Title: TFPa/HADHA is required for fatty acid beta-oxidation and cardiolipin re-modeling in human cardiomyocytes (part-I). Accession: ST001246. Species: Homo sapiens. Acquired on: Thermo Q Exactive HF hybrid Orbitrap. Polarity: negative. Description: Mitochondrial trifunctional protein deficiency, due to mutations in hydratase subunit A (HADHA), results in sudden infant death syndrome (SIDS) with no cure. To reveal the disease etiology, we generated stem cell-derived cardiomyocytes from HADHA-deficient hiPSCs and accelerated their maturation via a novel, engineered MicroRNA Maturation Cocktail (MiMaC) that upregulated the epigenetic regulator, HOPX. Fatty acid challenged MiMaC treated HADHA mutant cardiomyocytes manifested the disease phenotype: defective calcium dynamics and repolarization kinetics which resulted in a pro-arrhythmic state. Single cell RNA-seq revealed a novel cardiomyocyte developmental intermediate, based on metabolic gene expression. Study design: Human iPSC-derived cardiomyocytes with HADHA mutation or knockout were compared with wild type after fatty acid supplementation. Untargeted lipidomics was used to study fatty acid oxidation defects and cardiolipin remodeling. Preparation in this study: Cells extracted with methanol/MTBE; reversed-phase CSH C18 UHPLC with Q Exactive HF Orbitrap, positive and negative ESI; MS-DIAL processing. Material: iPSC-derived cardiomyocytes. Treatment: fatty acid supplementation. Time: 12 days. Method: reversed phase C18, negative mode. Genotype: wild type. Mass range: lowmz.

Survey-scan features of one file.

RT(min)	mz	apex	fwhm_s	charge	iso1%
3.63	253.2170	1.0e5	6	-	-
3.63	431.3379	1.0e5	2	-	-
3.64	212.1310	7.7e5	23	-	-
3.64	143.0352	1.1e5	5	-	-
3.65	136.8906	1.1e5	3	-	-
3.65	851.5068	4.2e5	2	1	49
3.65	819.5192	2.8e5	3	1	56
3.65	729.1787	2.4e5	2	1	58
3.65	434.3386	1.5e5	3	-	-
3.65	519.3483	1.2e5	1	-	-
3.65	493.3585	1.2e5	2	-	-
3.65	160.9785	1.0e5	5	-	-
3.66	313.0785	6.3e5	3	1	19
3.66	239.0593	4.8e5	2	-	-
3.66	827.4625	2.4e5	2	1	56
3.66	139.0059	2.1e5	10	-	-
3.66	158.9380	2.1e5	3	-	-
3.66	178.0613	1.8e5	72	-	-
3.66	166.0397	1.6e5	2	-	-
3.66	933.5113	1.6e5	2	-	-
3.66	854.4814	1.4e5	2	-	-
3.66	837.4910	1.3e5	2	-	-
3.66	223.0279	1.3e5	2	-	-
3.66	108.0191	1.1e5	9	-	-
3.66	167.0366	1.1e5	2	-	-
3.67	212.9268	1.9e5	3	-	-
3.67	211.2270	1.7e5	4	-	-
3.68	459.3481	2.6e5	3	1	37
3.69	119.0239	2.3e5	27	-	-
3.70	212.9244	1.7e5	2	-	-
3.70	211.2297	1.5e5	2	-	-
3.70	208.3511	1.3e5	12	-	-
3.70	222.9363	1.0e5	6	-	-
3.70	131.0351	1.0e5	17	-	-
3.71	127.0001	9.6e5	8	-	-
3.71	212.0206	6.1e5	6	-	-
3.71	114.9351	3.0e5	69	-	-
3.71	421.3093	4.3e5	3	1	25
3.71	122.0348	2.5e5	24	-	-
3.71	1167.7019	2.0e5	3	1	85
3.72	843.5196	2.9e5	3	1	47
3.72	143.9903	1.5e5	13	-	-
3.74	479.3743	1.4e5	2	-	-
3.74	212.0153	6.4e5	3	1	10
3.74	881.5205	2.2e5	3	1	46
3.75	171.1381	1.1e5	4	-	-
3.76	795.5195	1.0e6	3	1	47
3.76	819.5197	7.8e5	4	1	55
3.76	144.0192	1.1e5	14	-	-
3.78	139.0058	1.9e5	2	-	-
3.78	215.9006	1.2e5	3	-	-
3.79	425.3064	1.8e5	3	-	-
3.79	211.2293	1.5e5	5	-	-
3.79	212.0153	5.2e5	2	-	-
3.79	395.2657	1.3e5	5	-	-
3.79	212.0524	1.2e5	3	-	-
3.80	137.0345	1.1e5	3	-	-
3.82	127.0001	9.0e5	7	-	-
3.83	845.5351	2.6e5	3	1	55
3.83	769.5040	2.3e5	5	1	64
3.83	519.3483	1.6e5	3	-	-
3.84	363.3270	1.4e5	3	-	-
3.84	246.9811	1.3e5	4	-	-
3.86	139.0059	1.7e5	2	-	-
3.86	105.0446	1.2e5	29	-	-
3.88	539.3957	4.4e5	3	1	36
3.88	525.3797	3.8e5	3	1	27
3.88	515.3511	1.7e5	3	-	-
3.88	212.1325	7.7e5	8	-	-
3.88	157.0510	1.9e5	91	-	-
3.89	821.5352	8.4e5	3	1	50
3.89	877.5222	2.8e5	2	1	56
3.89	139.0059	2.1e5	2	-	-
3.89	211.2283	1.9e5	3	-	-
3.89	212.9264	1.8e5	5	-	-
3.89	212.0489	1.4e5	8	-	-
3.89	853.4783	1.1e5	3	1	63
3.90	881.5222	2.1e5	3	1	55
3.90	978.5965	1.1e5	2	-	-
3.91	915.6005	4.5e5	3	1	63
3.91	951.5766	2.1e5	2	1	80
3.91	212.1033	1.0e5	4	-	-
3.91	769.5032	4.1e5	3	1	45
3.91	166.0320	1.2e5	5	-	-
3.92	212.0523	1.7e5	6	-	-
3.92	212.1001	1.5e5	3	-	-
3.92	208.3540	1.1e5	4	-	-
3.93	132.0192	4.7e5	49	-	-
3.94	853.5226	9.9e5	2	1	45
3.94	101.9325	7.1e5	22	-	-
3.94	442.3983	5.6e5	2	1	24
3.94	106.0398	5.5e5	100	-	-
3.94	120.0555	4.4e5	6	1	8
3.94	829.4783	4.2e5	3	1	56
3.94	102.9307	3.0e5	20	-	-
3.94	839.5064	2.9e5	2	1	61
3.94	856.4966	2.4e5	3	-	-
3.94	935.5260	2.1e5	2	1	52
3.94	192.8798	2.0e5	2	-	-
3.94	921.5092	1.9e5	2	-	-
3.94	136.8905	1.5e5	3	-	-
3.94	493.3612	1.5e5	2	-	-
3.94	302.0886	1.5e5	3	-	-
3.94	445.3536	1.4e5	9	-	-
3.94	694.5036	1.4e5	2	-	-
3.94	258.2518	1.4e5	2	-	-
3.94	793.5016	1.3e5	2	-	-
3.94	911.4826	1.2e5	3	-	-
3.94	171.1018	1.2e5	6	-	-
3.94	370.2441	1.1e5	4	-	-
3.94	537.3802	4.9e5	3	-	-
3.94	395.2658	1.5e5	3	-	-
3.94	675.3905	1.0e5	5	-	-
3.95	156.9800	4.4e5	32	-	-
3.95	523.3641	2.6e5	3	1	36
3.96	141.0000	5.0e5	45	-	-
3.96	215.8997	1.4e5	14	-	-
3.97	212.0150	5.1e5	3	-	-
3.97	212.9262	1.8e5	9	-	-
3.97	325.3110	1.7e5	3	-	-
3.98	590.4199	3.5e5	2	1	28
3.98	459.3271	3.4e5	3	-	-
3.98	1021.5268	2.0e5	3	1	46
3.98	145.0509	1.7e5	73	-	-
3.98	459.3691	1.7e5	3	-	-
3.98	123.0552	1.3e5	7	-	-
3.99	136.8905	5.9e5	7	-	-
3.99	807.5044	3.6e5	7	1	42
3.99	915.4783	2.9e5	4	1	54
3.99	167.8358	1.1e5	3	-	-
4.00	939.5233	9.7e5	4	1	49
4.00	214.3799	2.3e5	3	-	-
4.00	288.0307	1.4e5	8	-	-
4.00	214.6309	1.2e5	3	-	-
4.00	214.3863	1.2e5	2	-	-
4.00	359.1531	1.2e5	3	-	-
4.00	379.2690	1.1e5	3	-	-
4.00	957.4441	3.2e5	2	-	-
4.00	298.1300	1.3e5	4	-	-
4.00	1007.5102	1.3e5	3	-	-
4.01	925.5075	2.8e5	4	1	55
4.01	115.0753	1.1e5	4	-	-
4.03	943.4955	1.2e5	6	-	-
4.04	212.1280	6.1e5	7	1	8
4.05	951.5221	2.5e5	4	-	-
4.05	451.3093	1.4e5	2	-	-
4.05	915.5234	1.2e5	4	-	-
4.05	143.0352	1.2e5	3	-	-
4.05	286.1116	1.2e5	16	-	-
4.06	821.5353	8.3e5	3	1	51
4.06	965.5388	7.8e5	4	1	57
4.06	782.4991	7.6e5	5	1	41
4.06	983.4608	3.6e5	2	1	57
4.06	220.8837	2.3e5	3	-	-
4.06	122.9683	1.9e5	2	-	-
4.06	733.5515	1.9e5	3	-	-
4.06	220.8905	1.3e5	2	-	-
4.06	933.4455	1.1e5	2	-	-
4.06	221.1349	1.0e5	3	-	-
4.07	493.3604	2.2e5	8	1	18
4.07	968.5120	1.2e5	3	-	-
4.07	115.0289	1.2e5	7	-	-
4.08	223.0279	5.0e5	3	-	-
4.08	313.0785	4.4e5	2	1	10
4.08	803.1981	3.9e5	2	1	72
4.08	666.4513	3.8e5	3	1	41
4.08	941.4932	2.7e5	4	1	65
4.08	240.0586	2.6e5	2	-	-
4.08	135.8936	2.1e5	4	-	-
4.08	241.0561	1.7e5	2	-	-
4.08	132.8990	1.6e5	2	-	-
4.08	952.5264	1.4e5	4	-	-
4.08	212.9237	1.3e5	3	-	-
4.08	211.2302	1.2e5	4	-	-
4.08	166.0397	1.2e5	3	-	-
4.08	732.4837	1.2e5	4	-	-
4.08	1047.5416	1.1e5	4	-	-
4.09	508.3498	2.3e5	12	-	-
4.09	158.9381	2.0e5	22	-	-
4.09	420.3232	1.1e5	4	-	-
4.09	483.3279	1.0e5	2	-	-
4.09	116.0242	2.3e5	23	-	-
4.09	910.5545	2.2e5	6	-	-
4.09	297.2436	1.0e5	7	-	-
4.10	407.2959	1.6e5	3	-	-
4.11	127.0001	8.7e5	7	-	-
4.11	133.0508	1.0e5	4	-	-
4.12	758.4990	9.5e5	4	1	54
4.12	808.5148	7.6e5	5	1	43
4.12	212.0967	1.5e5	10	-	-
4.12	917.4942	1.4e5	2	-	-
4.12	830.4971	1.1e5	4	1	36
4.12	769.5039	5.0e5	3	1	53
4.12	909.5512	4.2e5	5	-	-
4.12	941.5382	2.6e5	3	1	46
4.12	107.0238	1.9e5	56	-	-
4.12	780.4810	1.5e5	3	1	58
4.12	282.2520	1.4e5	5	-	-
4.15	759.5667	1.0e6	4	1	47
4.15	745.5515	3.7e5	4	1	39
4.15	735.5226	1.6e5	3	-	-
4.15	212.0523	1.1e5	4	-	-
4.16	736.5158	1.8e5	3	1	69
4.16	146.0236	1.4e5	15	-	-
4.17	119.9458	2.3e5	10	-	-
4.18	139.0059	4.4e5	4	-	-
4.18	119.0239	2.4e5	23	-	-
4.18	220.0197	1.5e5	21	-	-
4.18	215.8970	1.3e5	6	-	-
4.19	747.5192	1.0e6	3	1	42
4.19	745.5042	9.4e5	3	1	49
4.19	159.9746	9.2e5	37	1	10
4.19	823.5509	9.0e5	3	1	54
4.19	146.9649	9.0e5	16	-	-
4.19	501.3800	3.8e5	3	1	32
4.19	199.1699	2.3e5	2	-	-
4.19	102.9307	2.3e5	9	-	-
4.19	393.2846	2.1e5	18	-	-
4.19	122.0347	1.9e5	12	-	-
4.19	298.1299	1.8e5	4	-	-
4.19	395.2660	1.6e5	3	-	-
4.19	276.8746	1.4e5	4	-	-
4.19	798.5386	1.3e5	2	-	-
4.19	473.3849	1.2e5	2	-	-
4.19	272.0962	1.2e5	3	-	-
4.19	675.3910	1.2e5	4	1	35
4.19	203.0568	1.1e5	7	-	-
4.19	359.1534	1.1e5	3	-	-
4.19	383.1746	1.1e5	2	-	-
4.19	420.3226	1.0e5	2	-	-
4.19	941.5393	1.7e5	4	-	-
4.19	117.9275	1.4e5	9	-	-
4.19	465.3262	1.2e5	6	-	-
4.20	258.2518	1.1e5	2	-	-
4.21	446.3745	2.3e5	4	1	37
4.21	211.2300	1.1e5	8	-	-
4.22	445.3691	4.6e5	3	-	-
4.22	116.9713	1.4e5	9	-	-
4.22	127.0001	8.2e5	6	-	-
4.22	122.0348	2.2e5	13	-	-
4.22	121.9428	1.1e5	3	-	-
4.23	843.5405	5.8e5	4	1	45
4.23	766.5043	2.6e5	5	1	48
4.23	871.5340	2.1e5	3	1	45
4.23	136.0505	1.2e5	44	-	-
4.24	784.5145	5.0e5	5	1	65
4.24	967.5543	1.7e5	3	-	-
4.24	772.5212	1.1e5	4	-	-
4.24	943.5093	1.1e5	2	-	-
4.25	1179.7381	4.1e5	4	1	73
4.25	212.0489	1.2e5	15	-	-
4.25	109.0395	3.7e5	79	-	-
4.25	215.8997	1.3e5	13	-	-
4.25	675.3909	1.1e5	3	-	-
4.25	135.8936	1.0e5	4	-	-
4.26	459.3694	8.7e5	3	1	34
4.26	855.5377	4.0e5	3	1	57
4.26	481.3309	2.9e5	22	-	-
4.26	449.3395	2.8e5	3	-	-
4.26	331.2675	2.6e5	22	-	-
4.26	831.4945	2.1e5	3	1	52
4.26	771.5197	1.9e5	5	-	-
4.26	483.3278	1.5e5	2	-	-
4.26	841.5229	1.2e5	2	-	-
4.27	869.5562	7.9e5	3	1	44
4.28	792.5196	1.2e5	4	1	55
4.28	772.3781	1.0e5	13	-	-
4.28	812.5463	8.5e5	3	1	44
4.28	339.3267	7.4e5	3	1	26
4.28	798.5313	2.8e5	3	1	49
4.28	243.9531	1.6e5	15	-	-
4.28	212.1002	1.2e5	4	-	-
4.28	137.0345	1.0e5	4	-	-
4.29	417.3380	2.1e5	3	-	-
4.31	127.0001	7.4e5	3	-	-
4.31	215.8963	1.4e5	3	-	-
4.31	208.3539	1.3e5	3	-	-
4.32	116.9273	8.6e5	7	-	-
4.32	365.3425	6.6e5	4	1	30
4.33	967.5553	2.7e5	3	1	53
4.33	747.5670	2.6e5	3	-	-
4.33	105.0446	1.1e5	9	-	-
4.33	212.1335	6.9e5	4	-	-
4.33	943.5095	1.4e5	3	1	56
4.33	733.5512	1.2e5	2	-	-
4.34	127.0001	8.1e5	5	-	-
4.34	799.5510	3.3e5	4	1	48
4.34	215.8997	1.4e5	3	-	-
4.34	208.3501	1.4e5	15	-	-
4.34	891.5240	1.4e5	3	-	-
4.34	111.0188	1.2e5	3	-	-
4.35	909.5513	2.8e5	4	1	49
4.35	779.5934	1.4e5	3	-	-
4.35	395.2656	1.3e5	2	-	-
4.36	788.5461	9.0e5	4	1	49
4.36	762.5302	1.7e5	5	-	-
4.36	212.0967	1.7e5	14	-	-
4.37	212.1307	9.4e5	9	-	-
4.37	212.0590	4.3e5	101	-	-
4.37	642.3791	1.7e5	3	2	66
4.37	133.0396	1.2e5	3	-	-
4.37	108.0191	1.1e5	12	-	-
4.37	212.0153	6.8e5	3	-	-
4.37	212.1283	5.7e5	5	-	-
4.38	838.5605	4.5e5	9	1	51
4.38	142.0400	2.0e5	73	-	-
4.38	824.5467	2.0e5	5	1	51
4.38	211.2269	1.9e5	11	-	-
4.38	212.9265	1.9e5	4	-	-
4.38	439.2836	1.3e5	2	-	-
4.38	648.3716	1.2e5	7	1	60
4.39	116.9333	1.2e5	23	-	-
4.39	136.8905	8.0e5	3	-	-
4.39	734.4989	3.7e5	4	1	37
4.39	135.8936	3.2e5	3	-	-
4.39	893.4942	2.7e5	4	1	58
4.39	856.5125	2.0e5	3	1	48
4.39	131.0352	1.1e5	3	-	-
4.39	128.0341	1.1e5	4	-	-
4.39	212.8490	1.0e5	3	-	-
4.40	120.0555	4.4e5	47	-	-
4.40	451.3098	1.1e5	6	-	-
4.41	917.5387	3.6e5	4	1	44
4.41	695.4669	1.6e5	5	1	53
4.41	263.9500	1.2e5	7	-	-
4.42	212.0557	2.8e5	21	-	-
4.42	212.1007	1.5e5	14	-	-
4.42	132.8990	1.2e5	2	-	-
4.42	903.5229	1.1e5	3	-	-
4.42	144.0193	1.1e5	4	-	-
4.43	450.3152	4.7e5	17	-	-
4.43	777.5776	3.6e5	3	1	52
4.43	122.9683	2.7e5	2	-	-
4.43	208.3532	1.6e5	4	-	-
4.43	943.5101	1.5e5	2	-	-
4.43	954.5419	1.3e5	5	-	-
4.43	763.5620	1.1e5	2	-	-
4.44	1135.7101	1.1e5	2	1	83
4.45	968.5584	2.7e5	5	1	47
4.45	434.3382	1.3e5	3	-	-
4.46	221.3877	5.1e5	5	2	14
4.46	221.6386	2.5e5	5	-	-
4.46	221.6454	1.5e5	4	-	-
4.46	465.3269	1.4e5	3	-	-
4.46	255.0727	1.3e5	5	-	-
4.46	885.0763	1.3e5	2	-	-
4.46	339.2000	1.2e5	5	-	-
4.46	494.3609	1.2e5	11	-	-
4.46	141.0001	5.9e5	156	-	-
4.46	208.3508	1.6e5	9	-	-
4.47	212.1313	9.2e5	5	1	12
4.47	221.3946	2.9e5	5	-	-
4.47	215.8985	1.6e5	17	-	-
4.48	212.9266	2.3e5	5	-	-
4.49	721.5041	8.9e5	4	1	56
4.49	967.5547	5.1e5	5	-	-
4.49	311.1688	1.5e5	3	-	-
4.49	850.5626	1.5e5	2	1	61
4.49	508.3754	1.3e5	6	-	-
4.49	473.2828	1.2e5	5	-	-
4.50	864.5760	3.5e5	4	1	62
4.50	212.0933	3.0e5	7	-	-
4.50	953.5381	2.2e5	5	-	-
4.50	212.0514	1.6e5	3	-	-
4.50	345.1374	1.4e5	7	-	-
4.50	672.4164	1.3e5	5	-	-
4.50	658.4005	1.3e5	5	-	-
4.51	212.1337	6.5e5	3	-	-
4.51	393.2847	1.5e5	7	-	-
4.51	353.3428	1.1e5	4	-	-
4.51	115.0752	1.0e5	2	-	-
4.52	144.0556	3.1e5	60	-	-
4.52	114.9350	2.4e5	8	-	-
4.52	782.4971	1.6e5	5	1	34
4.52	800.5460	1.3e5	3	-	-
4.52	814.5623	4.0e5	4	1	41
4.52	445.3690	1.2e5	3	-	-
4.52	868.4892	1.1e5	4	-	-
4.53	212.0181	8.8e5	10	-	-
4.53	313.0786	8.6e5	3	1	21
4.53	847.4448	6.2e5	4	1	46
4.53	223.0278	5.9e5	3	-	-
4.53	165.0400	5.8e5	3	-	-
4.53	832.5126	4.9e5	4	1	49
4.53	122.9683	4.1e5	5	-	-
4.53	493.3598	3.6e5	22	-	-
4.53	877.2172	2.8e5	3	1	82
4.53	241.0561	2.8e5	2	-	-
4.53	272.0961	1.6e5	2	-	-
4.53	671.4667	1.3e5	7	-	-
4.53	825.5659	1.1e5	2	-	-
4.54	240.0582	2.6e5	3	-	-
4.54	379.2693	1.3e5	4	-	-
4.55	943.5548	1.5e5	3	1	71
4.55	369.1590	1.2e5	2	-	-
4.55	133.0396	1.2e5	5	-	-
4.56	858.5275	2.5e5	4	1	57
4.56	367.2440	6.5e5	5	-	-
4.56	826.5625	5.6e5	4	1	58
4.56	369.2409	2.1e5	7	1	18
